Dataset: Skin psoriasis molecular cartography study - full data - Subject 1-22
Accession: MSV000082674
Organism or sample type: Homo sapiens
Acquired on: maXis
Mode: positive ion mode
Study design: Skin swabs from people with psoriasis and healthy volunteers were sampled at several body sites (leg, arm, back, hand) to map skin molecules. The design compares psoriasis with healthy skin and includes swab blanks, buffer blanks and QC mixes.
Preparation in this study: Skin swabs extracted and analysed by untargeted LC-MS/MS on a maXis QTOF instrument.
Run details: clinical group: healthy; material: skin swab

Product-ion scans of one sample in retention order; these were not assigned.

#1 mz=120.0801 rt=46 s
120.0803 , 100.0
103.0511 , 4.9

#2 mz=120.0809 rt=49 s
120.0807 , 100.0
120.0087 , 16.6

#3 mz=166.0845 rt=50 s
166.0858 , 100.0
120.0806 , 88.0
121.0854 , 12.8
149.0582 , 8.0
103.0563 , 5.0
138.0973 , 2.5
131.0495 , 2.4
106.0251 , 1.9
125.9823 , 1.8

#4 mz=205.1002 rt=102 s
188.0705 , 100.0
189.0751 , 16.7
159.0965 , 11.6
114.0959 , 9.1
170.0546 , 7.6
190.0747 , 6.3
144.0855 , 4.9

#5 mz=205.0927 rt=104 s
188.0701 , 100.0
189.0703 , 18.3
147.0661 , 10.3
146.0611 , 9.5
118.0689 , 8.0
176.0126 , 4.6
200.9865 , 2.6

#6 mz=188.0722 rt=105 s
146.0554 , 100.0
144.0841 , 78.9
171.1092 , 78.9
81.0695 , 61.9
170.0477 , 50.7

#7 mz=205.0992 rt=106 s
188.0717 , 100.0
205.0990 , 23.1
146.0590 , 12.5
189.0743 , 8.8
147.0631 , 6.9
159.0930 , 6.3
170.0601 , 3.4
144.0797 , 2.5

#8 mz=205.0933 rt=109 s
188.0705 , 100.0
205.0954 , 35.2
189.0754 , 11.3
132.0779 , 7.0
170.0577 , 6.0
146.0625 , 5.6
159.0929 , 5.1
144.0827 , 3.4
179.0075 , 3.4
177.0185 , 2.1

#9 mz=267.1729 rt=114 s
267.1705 , 100.0
190.0839 , 13.6
179.0952 , 8.6
244.9143 , 6.1
191.0887 , 5.4
251.1808 , 5.3
225.1185 , 4.8
249.1460 , 4.4
109.0974 , 4.0
167.0934 , 3.8

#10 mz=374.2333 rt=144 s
357.2135 , 100.0
358.2151 , 19.9
207.1236 , 16.9
133.0879 , 14.3
195.1241 , 13.5
223.0330 , 12.0
354.0665 , 10.9
252.1473 , 10.5
178.1120 , 8.1
279.2585 , 8.1

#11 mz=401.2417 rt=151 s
145.0847 , 100.0
385.2171 , 92.0
380.9836 , 67.0
315.0746 , 59.0
365.1452 , 56.0
227.1327 , 50.0
207.1212 , 49.0
241.0788 , 46.0
175.0976 , 43.0
310.9633 , 38.0

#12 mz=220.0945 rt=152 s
220.0921 , 100.0
207.0424 , 34.3
198.9552 , 31.9
216.9718 , 28.4
198.0846 , 26.5
192.9970 , 23.0
196.9845 , 17.7
188.9411 , 11.8
173.0368 , 5.4

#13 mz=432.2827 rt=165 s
415.2549 , 100.0
432.2832 , 60.4
416.2467 , 16.5
327.2245 , 11.6
133.0804 , 11.2
177.1186 , 10.8
430.1900 , 10.8
309.1982 , 10.6
178.1150 , 8.2
371.2213 , 5.9

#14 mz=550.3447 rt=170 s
533.3202 , 100.0
550.3453 , 78.6
133.0854 , 26.7
534.3204 , 15.0
535.3187 , 12.7
89.0629 , 7.2
160.9999 , 7.0
228.9259 , 6.8
318.1331 , 6.8
177.1130 , 6.5

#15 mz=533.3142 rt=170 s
533.3187 , 100.0
233.1321 , 38.5
189.1173 , 31.1
339.2000 , 24.2
284.1845 , 23.3
295.1794 , 20.3
371.2366 , 19.7
447.3036 , 19.4
239.1507 , 18.2
137.0631 , 16.7

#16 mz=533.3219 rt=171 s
533.3145 , 100.0
133.0884 , 31.4
145.0902 , 26.0
143.0723 , 25.7
171.0971 , 22.0
239.1402 , 19.1
333.2480 , 15.7
195.1130 , 15.1
171.0819 , 13.7
177.1015 , 12.6

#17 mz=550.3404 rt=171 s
533.3167 , 100.0
189.1103 , 33.7
534.3172 , 24.5
177.1100 , 23.2
480.4470 , 18.2
534.3560 , 17.9
145.0859 , 16.6
295.1690 , 16.1
233.1386 , 15.3
303.1518 , 13.4

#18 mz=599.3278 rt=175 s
599.3271 , 100.0
249.1147 , 3.4
205.0490 , 2.6
406.8356 , 2.5
417.9376 , 2.0
338.9664 , 1.9
452.0710 , 1.7
290.7901 , 1.6
445.8958 , 1.5
162.0676 , 1.0

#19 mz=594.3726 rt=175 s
594.3686 , 100.0
577.3411 , 53.3
133.0848 , 33.1
578.3527 , 24.3
239.1470 , 11.8
177.1098 , 10.5
134.0871 , 9.5
300.0565 , 9.4
489.2903 , 9.1
341.2451 , 7.9

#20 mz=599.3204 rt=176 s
599.3279 , 100.0
84.0852 , 4.9
435.1935 , 3.0
528.1356 , 2.6
545.1920 , 2.4
596.3663 , 2.4
595.8828 , 2.2
428.9612 , 2.2
390.1532 , 2.1
268.9239 , 1.9

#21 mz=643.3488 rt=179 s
643.3493 , 100.0
623.3605 , 6.4
319.9904 , 5.3
640.3899 , 4.7
390.0094 , 4.1
381.0581 , 3.4
641.0838 , 3.4
549.2042 , 3.2
278.0812 , 3.0
172.0336 , 2.6

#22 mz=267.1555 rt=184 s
249.1136 , 100.0
249.1503 , 41.0
250.1189 , 28.3
265.1414 , 20.3
159.0790 , 18.7
248.1387 , 14.7
171.0403 , 14.0
175.0585 , 12.2
245.0681 , 11.4
239.0091 , 10.9

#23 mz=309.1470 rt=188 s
309.1434 , 100.0
139.0528 , 13.4
293.2041 , 8.1
181.0440 , 7.8
227.0329 , 7.2
263.0017 , 7.1
291.1281 , 6.3
286.0886 , 6.2
99.0404 , 5.4
273.1205 , 5.2

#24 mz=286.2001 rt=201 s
286.2043 , 100.0
227.1222 , 13.5
97.1037 , 11.3
94.0761 , 8.3
267.1452 , 8.1
243.0786 , 6.3
223.0950 , 5.6
265.0814 , 5.6
267.2187 , 5.2
114.9872 , 3.0

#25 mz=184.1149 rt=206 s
184.1161 , 100.0
161.1006 , 48.1
179.1121 , 28.9
143.0871 , 16.4
79.0204 , 12.8
125.0300 , 11.2
159.9733 , 10.9
165.0970 , 10.4
163.1137 , 10.2
160.9693 , 6.2

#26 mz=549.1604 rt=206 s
549.1522 , 100.0
183.0514 , 31.2
109.0319 , 27.5
331.2215 , 23.1
181.0525 , 22.8
287.0808 , 19.4
212.1409 , 18.8
247.9382 , 18.8
410.9093 , 18.4
231.0555 , 17.5

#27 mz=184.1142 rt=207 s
184.1143 , 100.0
161.0992 , 40.1
179.1091 , 30.0
159.9709 , 21.6
156.1347 , 11.9
81.0662 , 11.2
140.9707 , 11.1
162.0036 , 10.4
141.9587 , 9.9
162.1027 , 9.2

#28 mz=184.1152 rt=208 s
184.1150 , 100.0
161.1001 , 52.9
159.9687 , 18.2
156.1368 , 13.5
117.0755 , 9.2
165.0919 , 8.8
113.9485 , 7.9
181.1163 , 7.5
143.0862 , 7.2
163.0987 , 7.2

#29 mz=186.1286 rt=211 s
163.1138 , 100.0
186.1289 , 67.2
181.1264 , 20.3
164.1193 , 14.9
101.0431 , 11.8
75.0253 , 11.1
146.9628 , 9.4
100.0625 , 9.1
127.0937 , 7.4
163.0926 , 6.8

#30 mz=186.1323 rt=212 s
163.1138 , 100.0
181.1237 , 94.2
186.1293 , 91.2
176.0327 , 29.6
127.1001 , 20.8
125.0303 , 18.9
145.0975 , 15.3
103.0580 , 14.0
146.1064 , 10.7
163.9420 , 8.8

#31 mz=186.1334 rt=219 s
163.1133 , 100.0
181.1242 , 49.2
145.0994 , 29.0
142.0873 , 16.0
113.0949 , 14.3
145.9745 , 11.4
128.0965 , 7.3

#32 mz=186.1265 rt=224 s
163.1138 , 100.0
181.1278 , 16.2
145.1024 , 11.6
180.0188 , 11.3
127.0975 , 9.6
183.1237 , 9.4
146.9643 , 7.3
144.9861 , 7.0
107.0476 , 6.9
149.0566 , 5.8

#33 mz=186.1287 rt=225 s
163.1114 , 100.0
186.1291 , 90.7
181.1225 , 22.7
145.1020 , 12.5
127.0955 , 9.2
165.1057 , 7.5
95.0120 , 7.3
146.1010 , 6.3
163.9388 , 6.0
115.0577 , 5.7

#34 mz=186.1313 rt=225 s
163.1125 , 100.0
186.1297 , 96.6
181.1179 , 18.5
113.9615 , 13.8
181.1364 , 13.6
145.0972 , 13.4
123.1192 , 11.2
183.1249 , 10.4
109.0700 , 10.1
167.1157 , 9.7

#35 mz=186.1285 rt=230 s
163.1137 , 100.0
186.1295 , 72.4
181.1260 , 44.8
145.1023 , 42.1
164.1185 , 14.5
93.0369 , 13.7
127.0917 , 8.6
125.0545 , 7.3
166.1301 , 7.3
79.0198 , 7.2

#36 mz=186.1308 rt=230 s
186.1316 , 100.0
163.1140 , 92.3
181.1255 , 36.5
127.0926 , 15.3
107.0570 , 13.2
145.1050 , 12.4
165.1044 , 10.6
182.1335 , 8.6
164.1174 , 7.5
177.0094 , 6.0

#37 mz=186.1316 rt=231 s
163.1134 , 100.0
186.1302 , 72.7
181.1261 , 21.4
164.1121 , 16.9
127.0939 , 12.6
145.1028 , 9.3
93.0341 , 7.9
120.9839 , 6.2
77.0050 , 6.0
101.0450 , 5.5

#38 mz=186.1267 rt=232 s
186.1303 , 100.0
163.1138 , 91.1
181.1257 , 37.5
182.1278 , 17.9
145.1044 , 17.4
135.0788 , 9.7
95.0157 , 8.8
127.0918 , 8.7
164.1109 , 7.9
111.0469 , 7.4

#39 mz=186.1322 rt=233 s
163.1140 , 100.0
186.1312 , 84.7
181.1242 , 36.7
164.1137 , 9.1
145.1060 , 8.8
127.0937 , 5.7
159.9629 , 5.3
101.0574 , 5.2
145.9305 , 4.0
128.0953 , 3.6

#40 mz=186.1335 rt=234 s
163.1159 , 100.0
186.1318 , 95.1
181.1229 , 40.5
164.1165 , 11.4
182.1260 , 7.9
145.1090 , 7.8
79.0200 , 7.4
127.0939 , 7.4
95.0146 , 7.0
109.0997 , 5.4

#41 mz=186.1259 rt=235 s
163.1144 , 100.0
186.1288 , 75.6
181.1259 , 38.5
164.1212 , 14.1
127.0922 , 7.7
169.0818 , 6.5
182.1345 , 5.8
146.1060 , 5.6
75.0271 , 5.5
180.0201 , 5.3

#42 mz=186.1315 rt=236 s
163.1150 , 100.0
186.1296 , 72.6
181.1254 , 50.6
145.0999 , 21.2
127.0908 , 16.7
164.1193 , 10.6
141.0929 , 7.7
125.0960 , 7.0
107.0534 , 6.6
121.0650 , 5.4

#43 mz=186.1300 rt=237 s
163.1148 , 100.0
186.1299 , 58.5
181.1263 , 33.0
145.1045 , 15.0
164.1172 , 14.7
182.1267 , 6.1
93.0376 , 5.6
126.9532 , 5.4
89.0391 , 4.5
165.1190 , 4.4

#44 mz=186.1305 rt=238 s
163.1155 , 100.0
186.1294 , 72.3
181.1234 , 30.2
164.1124 , 12.0
101.9401 , 8.7
128.8953 , 7.1
145.1012 , 6.5
151.1130 , 5.8
182.1283 , 5.4
146.1140 , 5.2

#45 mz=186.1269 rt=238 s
163.1145 , 100.0
181.1254 , 57.6
182.1325 , 14.0
164.1211 , 12.4
127.0961 , 9.9
95.0164 , 9.4
75.0254 , 8.3
84.9567 , 7.8
93.0371 , 6.1
151.1425 , 4.8

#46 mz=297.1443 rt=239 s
279.1403 , 100.0
275.2354 , 35.6
199.0699 , 28.0
261.1264 , 27.5
189.1250 , 26.3
224.0764 , 25.0
280.1446 , 23.7
99.0751 , 23.3
261.1827 , 22.9
295.1474 , 22.9

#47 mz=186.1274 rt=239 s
186.1294 , 100.0
163.1126 , 97.5
181.1248 , 52.0
145.1064 , 25.8
127.0911 , 19.0
164.1152 , 15.0
101.0426 , 8.8
165.1150 , 7.9
107.0493 , 6.8
97.0595 , 4.5

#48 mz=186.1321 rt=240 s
163.1131 , 100.0
186.1301 , 78.9
181.1255 , 42.5
164.1160 , 17.3
145.1066 , 12.8
127.0910 , 11.9
181.9492 , 4.9
79.0199 , 4.4
121.0693 , 4.1
116.9784 , 3.9

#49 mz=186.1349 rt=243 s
186.1313 , 100.0
163.1142 , 72.8
181.1266 , 28.5
182.1287 , 8.7
164.1195 , 8.2
93.0350 , 5.3
145.1033 , 5.1
109.1007 , 5.1
174.9857 , 4.9
181.9509 , 4.4

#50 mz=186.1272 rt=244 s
163.1147 , 100.0
186.1311 , 96.1
181.1244 , 46.0
127.0921 , 13.8
164.1120 , 8.3
182.1294 , 7.2
107.0512 , 6.9
93.0317 , 5.1
173.0730 , 5.1
168.1760 , 4.1

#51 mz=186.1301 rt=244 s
186.1298 , 100.0
163.1150 , 62.8
181.1250 , 46.3
164.1172 , 17.0
145.1047 , 10.4
182.1210 , 8.8
127.0985 , 5.9
163.0739 , 5.2
79.0197 , 4.8
113.9639 , 4.4

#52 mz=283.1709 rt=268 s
283.1738 , 100.0
107.0493 , 51.5
189.1270 , 33.5
241.1403 , 13.4
185.0955 , 12.7
281.2041 , 11.8
223.0881 , 11.4
247.1532 , 11.0
181.1095 , 10.3
191.1291 , 10.3

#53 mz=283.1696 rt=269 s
107.0489 , 100.0
189.1315 , 75.9
150.0632 , 27.4
171.0754 , 16.5
217.0615 , 14.2
225.9721 , 13.5
237.1522 , 13.5
249.1541 , 12.7
105.0679 , 12.4
203.1418 , 9.4

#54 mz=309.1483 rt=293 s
309.1530 , 100.0
162.0690 , 22.2
235.0779 , 17.3
277.1183 , 17.3
171.0845 , 11.3
117.0930 , 10.8
130.0434 , 10.7
259.1100 , 10.0
132.0464 , 9.6
249.1370 , 9.0

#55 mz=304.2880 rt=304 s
268.2607 , 100.0
286.2821 , 75.4
186.0000 , 48.2
207.2126 , 45.4
287.2747 , 44.5
258.8227 , 41.8
256.2653 , 39.1
161.0511 , 29.1
240.2698 , 24.5

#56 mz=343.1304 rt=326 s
308.2962 , 100.0
343.1321 , 34.9
326.3033 , 25.5
325.2596 , 8.9
309.2844 , 7.0
318.1755 , 6.0
327.3059 , 5.8
319.1763 , 5.2
117.0363 , 5.0
311.7568 , 4.9

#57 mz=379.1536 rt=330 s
379.1500 , 100.0
239.1284 , 12.4
377.1459 , 11.4
139.0030 , 9.4
124.0868 , 8.5
337.2194 , 4.0
193.0717 , 2.5
323.9039 , 2.5
323.7885 , 1.7

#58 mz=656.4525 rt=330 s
282.2783 , 100.0
300.2904 , 90.1
283.2818 , 25.9
252.2641 , 18.0
301.2926 , 17.1
264.2690 , 7.4
253.2637 , 5.6
266.2809 , 5.3
302.2834 , 5.1
343.1325 , 4.8

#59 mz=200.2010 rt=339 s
200.1985 , 100.0
156.1093 , 10.2
185.0868 , 8.7
95.0821 , 4.9
177.0182 , 2.3

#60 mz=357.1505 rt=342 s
357.1469 , 100.0
315.1794 , 17.7
292.3025 , 15.1
355.3248 , 14.7
314.1872 , 12.6
340.2751 , 12.6
91.0533 , 11.7
169.0269 , 10.8
355.1602 , 10.6
268.0903 , 8.9

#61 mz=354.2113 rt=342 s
331.1924 , 100.0
332.1943 , 27.2
313.1829 , 22.8
91.0536 , 14.7
314.1926 , 9.9
119.0866 , 9.4
160.0411 , 8.4
195.0977 , 7.8
145.1065 , 5.9
159.0090 , 5.7

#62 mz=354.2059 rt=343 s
331.1930 , 100.0
313.1838 , 61.6
332.1967 , 40.2
314.1873 , 20.9
331.3029 , 13.4
159.0110 , 8.6
352.2174 , 6.8
295.1758 , 6.2
349.2164 , 6.2
324.8408 , 5.6

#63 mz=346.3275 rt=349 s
310.3085 , 100.0
197.1501 , 54.4
328.3135 , 45.6
280.3023 , 42.4
285.1341 , 39.2
291.0608 , 38.4
328.3469 , 37.6
327.1033 , 36.0
283.3136 , 25.6
292.2959 , 21.6

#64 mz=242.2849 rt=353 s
242.2879 , 100.0
121.1035 , 17.8
85.0984 , 15.4
213.0969 , 10.9
240.2314 , 8.3

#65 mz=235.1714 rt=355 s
235.1704 , 100.0
98.9763 , 14.7
179.1048 , 12.2
163.0752 , 11.5
189.9986 , 10.4
190.9152 , 10.0
183.0065 , 3.8

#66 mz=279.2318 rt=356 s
279.2287 , 100.0
81.0670 , 14.2
191.1479 , 13.4
200.9473 , 12.8
167.1031 , 12.6
107.0848 , 12.0
95.0853 , 11.2
196.0534 , 11.2
151.1464 , 10.8
127.0727 , 10.3

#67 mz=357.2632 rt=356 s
107.0677 , 100.0
355.3166 , 71.7
187.0194 , 70.7
231.1143 , 61.6
339.1454 , 49.5
275.2607 , 42.4
332.3050 , 42.4
334.2923 , 38.4
355.2783 , 38.4
333.3183 , 32.3

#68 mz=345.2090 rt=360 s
283.2736 , 100.0
328.2897 , 100.0
284.2676 , 73.1
224.0567 , 64.2
241.2445 , 64.2
328.1924 , 64.2
327.1929 , 55.2
282.2736 , 29.9

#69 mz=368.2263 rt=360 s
345.2072 , 100.0
327.1982 , 34.5
328.1965 , 19.4
346.2096 , 14.1
91.0523 , 12.6
329.1993 , 11.7
185.0374 , 9.0
92.0581 , 7.0
171.0107 , 5.3
351.2505 , 5.1

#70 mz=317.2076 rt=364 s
317.2050 , 100.0
315.1734 , 11.1

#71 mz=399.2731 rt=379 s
399.2714 , 100.0
287.0876 , 8.6
177.1232 , 8.5
206.1537 , 8.0
397.2122 , 7.1
356.9942 , 6.4
379.2420 , 6.3
397.2717 , 4.9

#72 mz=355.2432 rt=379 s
331.3026 , 100.0
353.1710 , 30.7
95.0182 , 22.1
313.2861 , 19.0
112.1175 , 16.2
307.2598 , 15.2
117.0748 , 14.5
315.2993 , 14.1
324.3178 , 14.1
336.1151 , 12.1

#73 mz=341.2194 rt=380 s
218.1085 , 100.0
223.2128 , 79.2
291.0757 , 73.6
203.1741 , 72.2
213.0531 , 68.1
339.2142 , 63.9
235.0604 , 56.9
255.1021 , 55.6
185.0215 , 52.8
231.0695 , 52.8

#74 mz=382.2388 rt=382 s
359.2237 , 100.0
341.2122 , 72.1
360.2228 , 33.9
171.0130 , 17.3
174.1406 , 9.4
199.0420 , 8.9
180.1139 , 8.5
91.0507 , 7.9
342.2072 , 7.9
193.1164 , 6.8

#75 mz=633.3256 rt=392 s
633.3235 , 100.0
513.3754 , 10.1
553.4545 , 3.3
191.1002 , 3.2
195.0604 , 2.9
307.1420 , 2.9
469.3444 , 2.9
346.0644 , 2.8
375.1938 , 2.8
254.2333 , 2.8

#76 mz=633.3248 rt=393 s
633.3255 , 100.0
513.3680 , 13.0
283.1151 , 2.8
239.0984 , 2.7
293.2226 , 2.7
451.1057 , 2.7
393.2786 , 2.5
269.1356 , 2.4
553.3743 , 2.4
198.0605 , 2.2

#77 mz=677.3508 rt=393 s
677.3555 , 100.0
557.4121 , 12.1
558.4116 , 6.2
385.1760 , 5.3
268.1761 , 4.7
397.2923 , 4.7
311.2882 , 4.7
256.9763 , 3.9
250.2300 , 3.8
333.2386 , 3.8

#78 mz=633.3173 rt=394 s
633.3245 , 100.0
553.4380 , 14.3
513.3824 , 11.4
514.3808 , 9.8
554.4352 , 7.4
297.1015 , 5.4
353.1999 , 5.0
553.3741 , 5.0
608.4014 , 4.3
177.1074 , 4.2

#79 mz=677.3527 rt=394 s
677.3480 , 100.0
557.4019 , 12.0
309.2094 , 3.4
297.1857 , 2.9
558.3948 , 2.8
577.4318 , 2.8
250.2225 , 2.5
363.1989 , 2.5
439.3141 , 2.5
560.4146 , 2.5

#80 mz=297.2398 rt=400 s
297.2372 , 100.0
159.1117 , 7.4
258.1620 , 6.0
141.0910 , 5.4
277.2928 , 5.3
281.2398 , 5.0
195.1812 , 4.7
223.0935 , 4.6
279.2383 , 3.9
283.0328 , 3.5

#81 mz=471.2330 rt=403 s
471.2352 , 100.0
195.1185 , 10.5
372.3108 , 5.4
162.9454 , 3.5
123.0359 , 3.4
197.2371 , 3.4
351.3016 , 3.3
306.0032 , 3.1
415.0333 , 3.1
360.2462 , 2.9

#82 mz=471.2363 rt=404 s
471.2344 , 100.0
195.1190 , 11.5
391.3394 , 9.1
196.1176 , 6.4
311.3031 , 5.1
469.3322 , 4.2
142.9366 , 4.1
203.1749 , 3.9
391.2845 , 3.9
257.1853 , 3.8

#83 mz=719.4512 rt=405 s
719.4553 , 100.0
171.1367 , 5.8
317.1682 , 5.4
283.2643 , 5.2
231.1206 , 4.9
267.1723 , 4.7
716.4857 , 4.4
418.2188 , 3.8
207.0917 , 3.8
493.3497 , 3.8

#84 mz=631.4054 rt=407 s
631.4021 , 100.0
324.8546 , 3.9
517.2601 , 3.8
175.0969 , 3.6
137.1332 , 3.2
515.2742 , 3.0
487.2921 , 2.9
332.9707 , 2.8
441.3531 , 2.8
629.6567 , 2.7

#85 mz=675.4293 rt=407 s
675.4272 , 100.0
254.1445 , 3.3
137.1278 , 3.0
171.1064 , 2.9
221.1300 , 2.7
387.2040 , 2.6
133.0885 , 2.4
239.1798 , 2.2
227.1358 , 2.2
203.1066 , 2.0

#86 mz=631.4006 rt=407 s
631.4017 , 100.0
487.2909 , 5.2
172.1423 , 3.7
164.0831 , 3.3
629.3131 , 2.9
210.1395 , 2.7
346.0715 , 2.6
430.2675 , 2.6
284.2629 , 2.4
385.2477 , 2.4

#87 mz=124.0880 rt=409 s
124.0877 , 100.0
106.0651 , 9.9

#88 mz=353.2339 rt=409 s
331.3014 , 100.0
211.2411 , 23.1
99.0626 , 22.7
86.1053 , 21.7
107.0522 , 21.3
313.2940 , 21.0
163.1124 , 17.1
349.3107 , 16.8
141.1595 , 15.7
115.0838 , 15.0

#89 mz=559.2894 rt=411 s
559.2885 , 100.0
283.1694 , 4.7
239.0817 , 4.3
133.0860 , 4.1
137.1225 , 3.7
397.1909 , 3.4
455.1654 , 3.4
439.1879 , 3.0
262.1359 , 2.7
228.1043 , 2.4

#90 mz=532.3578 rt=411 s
435.3695 , 100.0
452.3965 , 67.1
239.1453 , 21.3
453.3939 , 16.1
437.3702 , 12.0
189.1190 , 10.9
436.3713 , 9.5
133.0859 , 9.0
454.4027 , 8.8
433.1448 , 7.6

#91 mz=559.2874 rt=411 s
559.2902 , 100.0
479.3911 , 17.6
439.3346 , 6.3
311.2909 , 3.4
198.9413 , 3.0
455.3333 , 3.0
480.4132 , 2.8
216.0640 , 2.6
285.2645 , 2.5
347.2455 , 2.3

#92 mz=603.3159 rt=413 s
603.3141 , 100.0
483.3648 , 6.1
523.4220 , 5.0
265.0978 , 2.7
484.3638 , 2.4
177.1118 , 2.0
523.3605 , 2.0
95.0887 , 1.7
133.0790 , 1.6
223.0892 , 1.6

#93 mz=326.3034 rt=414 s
147.1139 , 100.0
285.2859 , 87.7
292.2751 , 86.0
226.1470 , 84.2
309.2039 , 75.5
310.2848 , 70.2
248.2468 , 68.4
290.2031 , 61.4
153.1272 , 22.8

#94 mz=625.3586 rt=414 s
545.4006 , 100.0
546.4047 , 29.1
622.0266 , 16.8
623.0340 , 9.7
547.4095 , 9.3
540.0012 , 4.0
546.4830 , 2.4

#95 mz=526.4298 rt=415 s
526.4360 , 100.0
509.3988 , 77.6
133.0861 , 38.3
343.1084 , 25.4
421.3414 , 25.4
281.2502 , 24.2
177.1083 , 21.2
327.2000 , 18.9
97.0984 , 16.7
103.0728 , 16.3

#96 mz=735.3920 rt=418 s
735.3914 , 100.0
615.4462 , 11.8
655.4842 , 4.2
616.4555 , 3.7
635.4590 , 3.1
283.1101 , 2.5
733.4731 , 2.5
655.5208 , 2.1
634.4587 , 2.0
636.4575 , 1.9

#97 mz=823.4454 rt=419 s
823.4481 , 100.0
821.5217 , 9.9
743.5504 , 7.1
721.5034 , 6.9
723.5179 , 6.9
722.5105 , 6.5
704.5058 , 4.7
703.4896 , 4.4
115.0727 , 3.6
744.5491 , 3.2

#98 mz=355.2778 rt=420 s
355.2813 , 100.0
331.3051 , 18.7
313.2914 , 16.8
332.3041 , 13.4
195.1380 , 7.3
103.0791 , 6.4
119.0677 , 6.2
101.0709 , 5.7
181.1308 , 5.1
339.2903 , 4.5

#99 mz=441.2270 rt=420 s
441.2234 , 100.0
151.0950 , 15.1
439.3044 , 12.3
182.0648 , 12.2
103.0497 , 10.6
211.2399 , 10.1
290.2480 , 8.7
152.0929 , 8.3
422.3653 , 7.7
231.1534 , 6.1

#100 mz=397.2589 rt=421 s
107.0700 , 100.0
187.0271 , 26.6
317.3056 , 17.4
395.3621 , 15.3
89.0575 , 7.1
175.0100 , 6.8
271.2292 , 6.6
213.1643 , 6.4
353.3271 , 6.2
395.2822 , 6.2

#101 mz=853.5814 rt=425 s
853.5849 , 100.0
850.6432 , 5.9
807.9998 , 5.8
808.0303 , 3.8
808.9836 , 3.1
324.9321 , 3.0
753.4891 , 2.9
541.9699 , 2.7
380.1851 , 2.6
635.3950 , 2.6

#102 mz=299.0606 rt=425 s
299.0611 , 100.0
268.0060 , 21.4
285.0270 , 20.7
281.0501 , 19.0
240.0846 , 12.6
224.0266 , 12.0
214.9757 , 11.5
226.0474 , 11.3
268.9929 , 10.9
258.1212 , 10.5

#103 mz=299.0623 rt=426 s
299.0626 , 100.0
283.0319 , 42.9
268.0056 , 28.9
267.0014 , 26.6
248.9866 , 23.5
281.0479 , 15.1
250.9929 , 12.9
112.0816 , 11.3
284.0391 , 9.9
247.0157 , 9.6

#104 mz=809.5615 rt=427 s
809.5606 , 100.0
805.6178 , 2.1
806.6035 , 2.0
479.2416 , 1.5
247.1301 , 1.4
541.2995 , 1.2
788.5449 , 1.2
254.1376 , 1.2
249.1620 , 1.1
351.2232 , 1.1

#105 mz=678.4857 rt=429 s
677.4799 , 100.0
678.4838 , 39.8

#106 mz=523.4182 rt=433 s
133.0848 , 100.0
177.1097 , 77.2
327.2003 , 51.3
329.3001 , 34.1
285.2751 , 31.4
221.1391 , 30.3
89.0609 , 28.0
178.1187 , 14.4
197.2269 , 11.0
117.0903 , 9.1

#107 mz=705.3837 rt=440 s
705.3816 , 100.0
585.4337 , 10.2
586.4368 , 2.9
703.4608 , 2.1
606.4581 , 1.4
265.1092 , 1.4
605.4509 , 1.1
283.1267 , 0.9
625.4965 , 0.8
309.1877 , 0.8

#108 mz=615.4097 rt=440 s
615.4069 , 100.0
537.4341 , 6.3
327.2035 , 3.4
133.0853 , 2.1
343.3127 , 1.7
177.1103 , 1.6
151.0650 , 1.6
124.9876 , 1.5
443.2668 , 1.5
538.4464 , 1.5

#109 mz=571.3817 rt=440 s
571.3795 , 100.0
325.2669 , 5.7
257.0673 , 4.2
494.4062 , 4.1
493.4099 , 3.8
283.1742 , 3.4
175.1062 , 3.3
237.1401 , 3.3
197.1167 , 2.7
268.1616 , 2.7

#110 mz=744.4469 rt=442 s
647.4748 , 100.0
648.4722 , 30.5
649.4775 , 9.3
629.4495 , 3.5
355.3204 , 2.3
656.8774 , 2.2
240.2083 , 2.2
366.3177 , 2.1

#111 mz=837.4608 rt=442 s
837.4564 , 100.0
717.4966 , 11.1
737.5298 , 8.6
718.5158 , 7.4
738.5305 , 4.5
679.4619 , 4.3
735.5188 , 4.2
433.1409 , 4.0
171.0345 , 3.7
736.4065 , 3.7

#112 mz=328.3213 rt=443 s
328.3175 , 100.0
310.3115 , 20.3
312.2955 , 13.9
129.0957 , 10.8
309.1338 , 10.6
124.1170 , 7.5
309.1839 , 7.3
311.2851 , 7.2
326.3647 , 7.0
275.1954 , 6.6

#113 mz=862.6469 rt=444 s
862.6392 , 100.0
177.1127 , 33.8
779.5448 , 28.0
780.5519 , 19.2
309.1903 , 17.8
133.0838 , 12.1
232.1235 , 11.2
553.2656 , 9.9
455.3723 , 9.6
409.2914 , 9.3

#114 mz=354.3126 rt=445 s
331.3014 , 100.0
354.3168 , 85.4
332.3082 , 18.0
313.2990 , 17.7
314.2955 , 11.9
349.3183 , 11.4
111.1154 , 9.7
131.0823 , 9.7
147.0795 , 9.4
117.0701 , 8.9

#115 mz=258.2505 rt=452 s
258.2496 , 100.0
187.1716 , 22.7
103.0756 , 20.2
237.2150 , 20.2
117.0894 , 19.6
101.0588 , 19.0
109.1052 , 18.7
185.1524 , 17.1
121.0957 , 16.8
125.0945 , 15.3

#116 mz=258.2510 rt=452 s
258.2486 , 100.0
103.0731 , 47.8
101.0588 , 38.2
141.0873 , 36.5
187.1660 , 25.8
173.1459 , 24.7
135.1153 , 21.9
99.1180 , 21.4

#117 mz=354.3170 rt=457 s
331.3005 , 100.0
354.3157 , 61.9
332.3018 , 12.3
313.2891 , 11.3
333.2941 , 8.8
147.0853 , 8.3
117.0732 , 7.4
237.1160 , 5.9
113.0812 , 5.7
97.0453 , 5.5

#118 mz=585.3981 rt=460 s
585.3951 , 100.0
582.4519 , 3.6
568.4877 , 3.0
267.1513 , 2.7
226.2252 , 2.7
312.2484 , 2.5
273.1067 , 2.4
427.3575 , 2.3
184.2145 , 2.2
569.4941 , 2.2
